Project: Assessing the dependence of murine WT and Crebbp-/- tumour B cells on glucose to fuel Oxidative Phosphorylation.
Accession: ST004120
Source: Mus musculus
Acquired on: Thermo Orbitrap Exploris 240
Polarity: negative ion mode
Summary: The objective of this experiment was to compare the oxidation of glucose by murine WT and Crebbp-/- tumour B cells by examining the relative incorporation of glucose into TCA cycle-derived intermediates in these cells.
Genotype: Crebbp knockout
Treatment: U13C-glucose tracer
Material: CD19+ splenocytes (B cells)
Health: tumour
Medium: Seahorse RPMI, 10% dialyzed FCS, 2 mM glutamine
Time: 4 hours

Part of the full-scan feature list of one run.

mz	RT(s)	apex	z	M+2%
318.987	545	5.5e4	-	-
845.108	545	5.4e4	-	-
485.988	545	5.0e4	-	-
585.038	545	4.8e4	-	-
241.960	545	4.6e4	-	-
223.994	545	4.6e4	-	-
218.989	545	4.5e4	-	-
297.963	545	4.3e4	-	-
239.971	545	4.3e4	-	-
601.015	545	4.2e4	-	-
748.054	545	3.9e4	-	-
622.997	545	3.7e4	-	-
359.008	545	3.1e4	-	-
530.065	545	3.1e4	-	-
514.100	546	2.0e5	-	-
195.969	546	1.3e5	-	-
179.992	546	1.1e5	-	-
391.954	546	1.0e5	-	-
324.995	546	9.6e4	-	-
373.944	546	9.3e4	-	-
296.966	546	6.2e4	-	-
355.933	546	5.9e4	-	-
444.199	546	5.2e4	-	-
180.004	546	4.9e4	-	-
536.083	546	4.8e4	-	-
346.977	546	4.6e4	-	-
263.942	546	4.2e4	-	-
487.996	546	4.0e4	-	-
677.103	546	3.4e4	-	-
321.963	546	3.3e4	-	-
364.975	546	3.2e4	-	-
629.015	546	3.0e4	-	-
116.929	547	3.9e5	-	-
201.986	547	1.6e5	-	-
655.121	547	9.0e4	-	-
562.188	547	4.8e4	-	-
165.058	548	9.7e4	-	-
301.934	548	3.7e4	-	-
373.069	548	3.5e4	-	-
333.059	549	4.2e5	1	-
400.990	549	1.4e5	-	-
275.936	549	6.4e4	-	-
281.953	549	5.5e4	-	-
163.025	549	4.5e4	-	-
461.160	549	4.2e4	-	-
217.072	549	3.6e4	-	-
122.968	549	3.2e4	-	-
195.906	550	4.4e5	-	-
252.924	550	3.9e5	-	-
259.971	550	3.4e5	-	-
234.914	550	2.7e5	-	-
297.956	550	1.6e5	-	-
471.058	550	7.9e4	-	-
449.077	550	7.8e4	-	-
259.958	550	6.4e4	-	-
286.014	550	6.1e4	-	-
192.023	550	4.6e4	-	-
379.008	550	4.3e4	-	-
314.880	551	4.6e5	-	-
139.007	551	3.3e5	-	-
357.947	551	2.3e5	-	-
547.053	551	8.1e4	-	-
238.910	551	5.9e4	-	-
377.922	551	5.9e4	-	-
172.993	551	4.6e4	-	-
198.992	551	4.3e4	-	-
339.200	551	3.5e4	-	-
204.051	551	3.3e4	-	-
198.918	552	1.7e5	-	-
455.924	552	1.6e5	-	-
335.966	552	1.5e5	-	-
394.846	552	1.4e5	-	-
523.999	552	1.3e5	-	-
553.901	552	9.5e4	-	-
322.045	552	9.0e4	-	-
525.993	552	6.9e4	-	-
529.016	552	6.6e4	-	-
574.962	552	5.3e4	-	-
675.824	552	4.7e4	-	-
457.888	552	3.1e4	-	-
123.056	552	3.0e4	-	-
433.942	553	2.6e5	-	-
651.879	553	1.3e5	-	-
555.865	553	1.2e5	-	-
672.939	553	9.6e4	-	-
194.940	553	7.2e4	-	-
420.021	553	5.7e4	-	-
743.007	553	5.4e4	-	-
840.984	553	4.5e4	-	-
643.944	553	3.5e4	-	-
299.044	553	3.1e4	-	-
531.919	554	4.3e5	-	-
727.873	554	2.2e5	-	-
653.842	554	1.0e5	-	-
749.856	554	8.5e4	-	-
729.316	554	6.5e4	-	-
847.833	554	6.1e4	-	-
778.304	554	5.4e4	-	-
751.819	554	5.2e4	-	-
621.976	554	4.8e4	-	-
